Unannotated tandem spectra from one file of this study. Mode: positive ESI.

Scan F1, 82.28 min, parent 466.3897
mz = 69.0710; 74.0969; 81.0706; 83.0866; 95.0861; 109.1013; 121.1011; 137.1319; 161.1327; 189.1631; 207.1719; 279.2303; 395.3287; 403.3555; 413.3405; 431.3485; 449.3623; 466.3955
I = 18; 11; 32; 13; 32; 18; 12; 14; 12; 15; 16; 15; 18; 100; 78; 53; 18; 64

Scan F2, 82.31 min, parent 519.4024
mz = 57.0703; 71.0865; 81.0698; 87.0443; 95.0852; 97.1019; 104.1077; 109.1013; 123.1165; 125.0962; 237.1478; 238.1488; 277.2181; 465.3721; 483.3839; 501.3920; 502.3948; 519.3979
I = 8; 7; 9; 11; 6; 6; 6; 7; 6; 8; 6; 7; 6; 13; 9; 35; 6; 100

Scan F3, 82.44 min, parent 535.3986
mz = 57.0701; 255.1553; 277.2150; 311.2187; 517.4172; 535.3951
I = 4; 100; 12; 4; 4; 96

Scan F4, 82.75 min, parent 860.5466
mz = 86.0973; 146.9797; 184.0717; 361.2691; 677.4708; 678.4683; 801.4661; 802.4687; 824.5692; 842.5823; 860.5408
I = 5; 1; 5; 1; 12; 1; 22; 3; 1; 4; 100

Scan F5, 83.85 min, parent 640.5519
mz = 46.0656; 279.2298; 361.2311
I = 100; 15; 5

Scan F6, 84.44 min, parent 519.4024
mz = 100.1123; 195.0983; 239.1603; 303.2273; 519.4006
I = 8; 7; 100; 16; 22

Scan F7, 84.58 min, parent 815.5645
mz = 184.0724; 185.0757; 715.4752; 797.5510; 815.5615
I = 100; 22; 8; 11; 72

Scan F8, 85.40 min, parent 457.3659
mz = 207.0990; 303.2284; 304.2330; 305.2438; 457.3653
I = 100; 47; 5; 6; 71

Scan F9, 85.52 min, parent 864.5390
mz = 737.4722; 796.5459; 797.5477
I = 11; 100; 14

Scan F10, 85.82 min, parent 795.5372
mz = 86.0953; 184.0729; 287.1953; 460.2418; 611.4677; 612.4683; 613.4742; 735.4474; 736.4580; 737.4687; 778.5386; 795.5328
I = 5; 23; 2; 2; 4; 18; 3; 3; 41; 8; 7; 100

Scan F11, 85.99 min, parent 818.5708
mz = 86.0963; 104.1080; 184.0720; 185.0762; 635.4617; 718.4938; 759.4535; 760.4581; 800.5636; 818.5775
I = 13; 3; 60; 9; 30; 4; 75; 14; 6; 100

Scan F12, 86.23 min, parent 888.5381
mz = 761.4715; 820.5448; 821.5514
I = 10; 100; 14

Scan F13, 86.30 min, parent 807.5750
mz = 184.0727; 185.0759; 789.5610; 790.5688; 807.5705
I = 100; 10; 6; 7; 63

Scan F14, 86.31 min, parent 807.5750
mz = 184.0719; 185.0760; 789.5555; 790.5710; 807.5703
I = 100; 21; 6; 8; 72

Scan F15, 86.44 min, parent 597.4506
mz = 301.2123; 317.2075; 319.2229; 320.2231; 562.4885; 597.4483
I = 42; 5; 100; 5; 5; 85

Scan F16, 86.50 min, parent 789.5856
mz = 184.0724; 185.0766; 204.0855; 721.5212; 771.5699
I = 100; 13; 7; 8; 82

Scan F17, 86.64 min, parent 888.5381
mz = 761.4701; 820.5447; 821.5464; 829.4987
I = 17; 100; 13; 13

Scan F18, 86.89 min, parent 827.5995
mz = 184.0717; 185.0756; 809.5862; 810.5878; 827.5991
I = 87; 12; 100; 6; 10

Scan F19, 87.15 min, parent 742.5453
mz = 317.2473; 601.5174; 602.5227; 683.4786; 742.5474
I = 7; 100; 11; 9; 23

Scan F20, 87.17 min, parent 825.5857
mz = 184.0722; 185.0751; 766.5053; 807.5707; 808.5812; 825.5821
I = 100; 11; 5; 85; 29; 27

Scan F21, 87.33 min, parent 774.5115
mz = 86.0966; 146.9821; 184.0728; 385.2735; 540.4731; 541.4796; 591.4370; 641.5090; 664.4661; 665.4713; 715.4291; 716.4303; 723.5380; 724.5414; 756.5432; 765.5035; 766.5082; 774.5016
I = 13; 10; 26; 7; 7; 3; 19; 4; 16; 9; 26; 4; 65; 22; 6; 14; 9; 100

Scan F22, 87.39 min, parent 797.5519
mz = 60.0814; 105.1110; 184.0721; 185.0759; 186.0796; 266.9937; 383.2479; 452.7061; 485.0996; 515.2544; 557.2411; 561.2657; 669.3771; 739.4359; 743.4257; 779.5825; 780.5477; 797.5519
I = 14; 19; 100; 22; 22; 8; 4; 7; 12; 12; 15; 13; 4; 5; 7; 28; 9; 78

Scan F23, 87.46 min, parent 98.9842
mz = 62.9638; 80.9736; 98.9850
I = 16; 100; 17

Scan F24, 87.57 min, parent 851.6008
mz = 184.0724; 185.0758; 833.5882; 834.5936; 851.5925
I = 86; 10; 100; 13; 23

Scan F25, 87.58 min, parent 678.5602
mz = 184.0727; 185.0760; 678.5607
I = 100; 18; 12

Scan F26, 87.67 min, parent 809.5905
mz = 184.0725; 185.0757; 791.5775; 792.5878; 809.5862
I = 100; 9; 31; 35; 36

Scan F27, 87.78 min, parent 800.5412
mz = 86.0950; 184.0716; 185.0755; 186.0777; 617.4531; 741.4450; 742.4477
I = 6; 100; 19; 4; 29; 51; 6

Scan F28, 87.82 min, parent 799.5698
mz = 184.0723; 185.0764; 799.5662
I = 100; 12; 79

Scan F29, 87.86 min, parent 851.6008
mz = 184.0724; 185.0754; 833.5865; 834.5922; 851.5972
I = 76; 11; 100; 13; 19

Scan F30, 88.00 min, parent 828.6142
mz = 184.0724; 810.6005; 811.6031; 828.6093
I = 78; 100; 11; 6

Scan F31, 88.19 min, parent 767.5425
mz = 184.0727; 185.0753; 767.5411
I = 100; 15; 59

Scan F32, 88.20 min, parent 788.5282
mz = 86.0962; 146.9806; 184.0727; 605.4534; 606.4554; 729.4447; 730.4490; 756.5521; 757.5551; 776.5189; 777.5217; 788.5201
I = 9; 8; 41; 16; 2; 23; 4; 41; 5; 7; 2; 100

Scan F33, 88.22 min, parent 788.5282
mz = 86.0967; 146.9810; 184.0737; 605.4539; 717.4413; 729.4451; 730.4507; 752.5139; 756.5528; 757.5577; 770.6030; 776.5153; 777.5258; 788.5197
I = 19; 7; 62; 10; 4; 23; 5; 4; 64; 8; 5; 8; 4; 100

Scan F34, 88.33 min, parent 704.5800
mz = 184.0724; 185.0757; 704.5753
I = 100; 15; 10

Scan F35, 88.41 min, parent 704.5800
mz = 184.0730; 185.0762; 704.5784
I = 100; 14; 11

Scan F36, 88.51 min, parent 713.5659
mz = 223.1027; 267.0708; 573.4858; 573.8416; 595.2960; 654.4891
I = 8; 13; 100; 5; 6; 10

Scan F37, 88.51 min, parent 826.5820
mz = 57.0687; 88.0469; 184.0733; 185.0728; 305.9755; 524.3680; 807.4744; 808.5829; 809.5823; 826.5856
I = 6; 6; 100; 5; 5; 9; 4; 49; 5; 23

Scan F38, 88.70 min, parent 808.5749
mz = 59.0738; 105.1104; 182.0499; 184.0722; 222.0886; 310.1789; 341.1267; 451.2890; 504.3271; 537.3439; 550.3574; 592.3857; 621.4359; 622.4420; 650.4383; 762.5579; 785.9770; 808.5643
I = 14; 7; 7; 100; 15; 7; 11; 7; 7; 20; 7; 16; 8; 11; 21; 6; 8; 67

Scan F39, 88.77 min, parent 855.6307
mz = 126.0032; 184.0725; 185.0720; 502.3253; 603.5177; 684.3716; 809.4976; 813.9548; 824.4865; 837.6157; 838.6172
I = 6; 100; 5; 7; 4; 4; 6; 6; 4; 76; 16

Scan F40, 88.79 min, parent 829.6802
mz = 184.0721; 185.0760; 829.6744
I = 100; 5; 39

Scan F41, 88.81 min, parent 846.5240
mz = 86.0961; 146.9818; 184.0717; 595.4679; 719.4625; 778.5349; 779.5402; 846.5280
I = 6; 4; 4; 8; 13; 100; 16; 16

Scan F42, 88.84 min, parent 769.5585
mz = 124.9986; 146.9804; 184.0726; 185.0766; 628.5295; 649.3953; 725.5411; 769.5560
I = 8; 4; 100; 11; 4; 4; 4; 55

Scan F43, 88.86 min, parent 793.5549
mz = 184.0726; 185.0760; 793.5551
I = 100; 19; 71

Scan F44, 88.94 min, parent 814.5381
mz = 59.0508; 86.0955; 146.9778; 184.0719; 524.3079; 528.3210; 631.4523; 645.4722; 755.4442; 755.5054; 756.4868; 782.5639; 783.5933; 794.5791; 796.6061; 814.5279
I = 38; 86; 21; 93; 7; 8; 17; 6; 22; 15; 6; 28; 11; 7; 89; 100

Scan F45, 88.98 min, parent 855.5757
mz = 86.0953; 184.0719; 185.0707; 491.2336; 543.2579; 670.4784; 778.5493; 795.4983; 797.3020; 837.6167; 838.5728; 838.6129; 855.5637
I = 10; 80; 7; 5; 4; 9; 4; 4; 4; 23; 4; 4; 100

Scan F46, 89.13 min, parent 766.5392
mz = 146.9837; 184.0718; 201.1637; 341.2929; 583.4654; 625.5024; 666.4332; 707.4636; 708.4752; 734.5522; 738.0374; 766.5340
I = 30; 100; 6; 7; 22; 35; 16; 13; 7; 9; 14; 95

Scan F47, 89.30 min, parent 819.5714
mz = 184.0723; 185.0741; 196.0717; 502.3279; 524.2189; 549.4898; 674.5076; 754.5378; 755.5222; 806.5507; 808.5853; 819.5720
I = 100; 17; 6; 10; 5; 7; 5; 19; 5; 5; 4; 56

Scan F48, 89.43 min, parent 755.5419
mz = 184.0726; 755.5383
I = 100; 13

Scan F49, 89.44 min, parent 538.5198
mz = 132.0335; 184.0778; 236.2343; 264.2706; 265.2650; 282.2819; 502.4914; 520.5009
I = 24; 15; 84; 100; 18; 47; 6; 46

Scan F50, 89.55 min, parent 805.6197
mz = 184.0720; 622.4840; 623.4859; 746.4811
I = 100; 9; 6; 13

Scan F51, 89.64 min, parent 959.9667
mz = 510.1257; 959.9539
I = 50; 100

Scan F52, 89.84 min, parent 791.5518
mz = 44.0502; 184.0728; 185.0751; 649.5219; 650.5202; 651.5247
I = 5; 69; 5; 4; 100; 5

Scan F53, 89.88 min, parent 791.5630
mz = 86.0962; 184.0731; 185.0755; 649.5135; 650.5210; 651.5278
I = 5; 100; 7; 9; 53; 4

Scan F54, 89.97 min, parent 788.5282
mz = 146.9828; 164.0054; 184.0708; 184.7947; 187.0790; 508.6933; 586.4805; 647.4902; 729.4853; 745.4683; 768.5707; 770.5387; 777.3589; 788.5226
I = 5; 27; 100; 8; 34; 10; 7; 15; 19; 12; 6; 14; 4; 85

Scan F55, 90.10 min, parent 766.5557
mz = 44.0491; 97.0632; 109.1002; 125.0030; 184.0728; 185.0767; 339.2841; 361.2721; 625.5157; 626.5251; 719.2223
I = 4; 5; 8; 4; 100; 6; 6; 7; 34; 9; 5

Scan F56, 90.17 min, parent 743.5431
mz = 95.0869; 184.0724; 185.0764; 602.5201
I = 8; 61; 25; 100

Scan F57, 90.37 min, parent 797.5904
mz = 184.0726; 185.0761; 797.5859
I = 100; 16; 71

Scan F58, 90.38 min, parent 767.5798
mz = 184.0725; 185.0760; 767.5764
I = 100; 16; 56

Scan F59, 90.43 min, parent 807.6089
mz = 184.0728
I = 100

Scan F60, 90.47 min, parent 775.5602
mz = 44.0495; 184.0722; 185.0755; 186.0765; 385.2721; 386.2752; 390.2736; 391.2759; 520.3380; 521.3414; 634.5266
I = 6; 100; 41; 28; 28; 37; 15; 11; 9; 15; 8

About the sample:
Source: Homo sapiens
Instrument: 6545 Q-TOF LC/MS
Data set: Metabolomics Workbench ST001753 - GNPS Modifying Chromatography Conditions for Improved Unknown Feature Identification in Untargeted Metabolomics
